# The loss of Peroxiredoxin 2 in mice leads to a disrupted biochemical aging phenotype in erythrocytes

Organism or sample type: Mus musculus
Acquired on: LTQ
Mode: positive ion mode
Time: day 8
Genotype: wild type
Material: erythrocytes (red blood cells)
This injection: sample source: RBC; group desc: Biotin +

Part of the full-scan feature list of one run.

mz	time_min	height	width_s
376.1	3.90	9.9e3	3
370.1	3.90	8.8e3	3
384.5	3.90	8.3e3	6
393.2	3.90	7.3e3	7
126.2	3.91	9.1e3	34
386.3	3.91	6.8e3	23
211.1	3.92	2.8e4	7
264.1	3.92	1.5e4	4
306.1	3.92	1.0e4	7
480.8	3.92	8.4e3	2
482.2	3.92	7.3e3	5
242.1	3.92	2.5e4	3
489.3	3.92	2.5e4	2
487.9	3.92	7.3e3	2
427.3	3.92	7.1e3	5
408.1	3.92	6.8e3	3
496.3	3.93	2.0e4	2
305.2	3.93	1.0e4	7
348.1	3.94	6.8e3	4
319.9	3.94	2.7e4	2
321.0	3.94	2.5e4	2
301.1	3.94	2.2e4	3
326.3	3.94	2.0e4	2
303.1	3.94	1.9e4	2
322.1	3.94	1.6e4	2
307.3	3.94	8.3e3	3
319.0	3.95	3.4e4	2
302.1	3.95	2.4e4	2
318.2	3.95	1.6e4	3
410.4	3.96	2.8e4	4
337.0	3.96	1.1e4	15
190.1	3.96	4.3e4	5
511.3	3.96	2.8e4	2
222.0	3.96	2.7e4	4
423.1	3.96	7.2e3	5
387.3	3.96	7.1e3	8
471.1	3.97	5.0e4	2
227.1	3.97	3.2e4	4
221.2	3.97	1.7e4	4
519.0	3.97	7.1e3	3
493.3	3.97	7.0e3	2
186.1	3.98	6.1e4	35
518.4	3.98	1.7e4	2
409.1	3.98	1.3e4	6
377.2	3.98	8.0e3	3
475.6	3.99	9.9e3	7
334.1	3.99	9.3e3	4
333.0	4.00	1.5e4	3
413.2	4.00	1.2e4	12
230.1	4.01	2.5e4	4
533.2	4.01	2.3e4	2
408.4	4.01	1.2e4	5
540.4	4.01	1.1e4	3
332.2	4.01	8.7e3	6
535.9	4.01	8.2e3	2
534.0	4.01	1.3e4	1
340.3	4.01	7.6e3	10
319.3	4.01	7.4e3	4
409.9	4.02	1.3e4	3
345.1	4.02	8.8e3	4
432.3	4.02	7.5e3	4
411.6	4.03	5.6e4	8
277.1	4.03	1.1e4	11
556.0	4.04	1.5e4	2
408.7	4.04	1.1e4	4
359.2	4.05	4.4e4	2
555.3	4.05	1.5e4	2
361.2	4.05	1.4e4	2
562.1	4.06	8.4e3	3
412.5	4.06	1.5e4	10
650.3	4.06	8.9e3	3
254.0	4.07	3.6e4	3
410.0	4.07	1.8e4	3
146.2	4.08	1.2e4	38
577.3	4.09	2.9e4	2
584.4	4.09	1.1e4	2
812.3	4.09	8.1e3	4
155.1	4.10	3.4e4	24
148.3	4.10	2.6e4	39
413.4	4.10	9.3e3	5
356.1	4.11	4.3e4	2
178.1	4.11	2.4e4	75
317.3	4.11	1.1e4	9
406.8	4.11	8.8e3	5
599.4	4.11	2.1e4	2
810.9	4.11	1.6e4	17
349.2	4.11	7.0e3	5
606.4	4.12	1.4e4	3
328.2	4.12	1.1e4	7
414.2	4.12	1.0e4	2
416.3	4.12	8.7e3	8
453.9	4.13	1.7e4	8
398.1	4.13	7.8e3	6
329.3	4.13	2.7e4	8
270.0	4.13	2.6e4	2
408.8	4.13	1.8e4	4
292.1	4.13	1.7e4	3
355.2	4.13	1.0e4	12
810.2	4.13	7.2e3	5
621.3	4.14	1.7e4	2
373.3	4.15	1.1e4	3
368.3	4.15	1.0e4	5
425.4	4.15	9.1e3	12
412.1	4.16	2.0e4	3
812.0	4.16	1.4e4	14
309.1	4.17	1.2e4	2
255.1	4.18	4.3e4	2
253.2	4.18	2.3e4	3
226.2	4.18	2.1e4	3
410.4	4.18	1.9e4	3
404.4	4.18	9.5e3	2
634.9	4.18	8.4e3	1
446.1	4.18	7.6e3	2
194.3	4.18	6.0e4	3
326.2	4.18	1.7e4	5
409.2	4.18	1.3e4	9
502.2	4.19	9.8e3	2
320.0	4.19	9.0e3	3
405.6	4.19	8.7e3	3
376.2	4.19	7.7e3	2
390.1	4.20	4.1e4	2
389.0	4.20	1.3e4	3
388.2	4.20	1.2e4	8
358.1	4.20	8.2e3	4
410.8	4.20	4.4e4	3
670.8	4.20	3.9e4	2
118.2	4.20	1.7e4	39
373.1	4.20	1.7e4	3
648.5	4.20	1.4e4	2
666.0	4.20	1.4e4	2
560.5	4.20	1.0e4	2
448.2	4.20	8.9e3	4
441.3	4.20	8.7e3	2
550.1	4.20	8.4e3	2
546.3	4.20	8.3e3	3
424.4	4.20	7.8e3	4
625.1	4.20	7.6e3	3
531.5	4.20	7.0e3	2
630.5	4.21	8.8e3	2
400.3	4.21	8.1e3	15
462.4	4.21	7.2e3	3
671.3	4.22	5.3e4	2
411.9	4.22	3.7e4	3
650.3	4.22	1.5e4	2
393.2	4.22	1.2e4	10
533.1	4.22	7.3e3	1
471.3	4.22	7.1e3	2
667.8	4.22	6.9e3	4
410.4	4.23	2.4e4	6
402.2	4.23	1.3e4	2
450.1	4.23	9.5e3	2
174.2	4.24	4.4e4	73
409.4	4.24	1.2e4	5
439.2	4.26	8.2e3	8
415.3	4.26	6.8e3	15
411.6	4.27	3.8e4	9
264.1	4.27	1.5e4	5
521.0	4.27	1.3e4	2
119.1	4.27	1.3e4	63
666.2	4.27	1.2e4	2
810.4	4.27	1.0e4	4
320.1	4.27	6.8e3	3
282.1	4.27	1.3e4	5
140.2	4.27	1.2e4	21
157.1	4.28	4.1e4	23
390.1	4.28	4.0e4	2
226.1	4.28	2.5e4	3
389.2	4.28	1.8e4	2
355.2	4.28	1.5e4	3
493.6	4.28	6.8e3	3
175.0	4.29	4.5e4	77
372.2	4.29	1.5e4	3
450.2	4.29	9.1e3	2
374.2	4.29	8.0e3	3
449.4	4.29	7.7e3	3
302.1	4.29	2.3e4	3
946.2	4.29	1.1e4	8
125.2	4.29	1.0e4	16
320.5	4.29	7.3e3	3
295.1	4.30	1.4e4	5
678.2	4.30	1.0e4	2
377.2	4.30	8.0e3	5
341.1	4.30	7.8e3	4
411.2	4.31	5.4e4	5
409.9	4.31	1.8e4	6
294.1	4.31	1.5e4	10
337.1	4.31	1.3e4	10
375.2	4.31	1.1e4	5
412.5	4.31	1.3e4	2
416.2	4.31	7.4e3	3
421.4	4.31	6.8e3	6
448.2	4.32	1.9e4	6
290.1	4.32	1.2e4	7
423.2	4.32	1.2e4	2
376.1	4.32	1.1e4	4
422.2	4.32	7.9e3	3
427.2	4.33	1.2e4	4
266.1	4.33	1.1e4	3
319.9	4.33	7.9e3	3
410.9	4.34	4.2e4	2
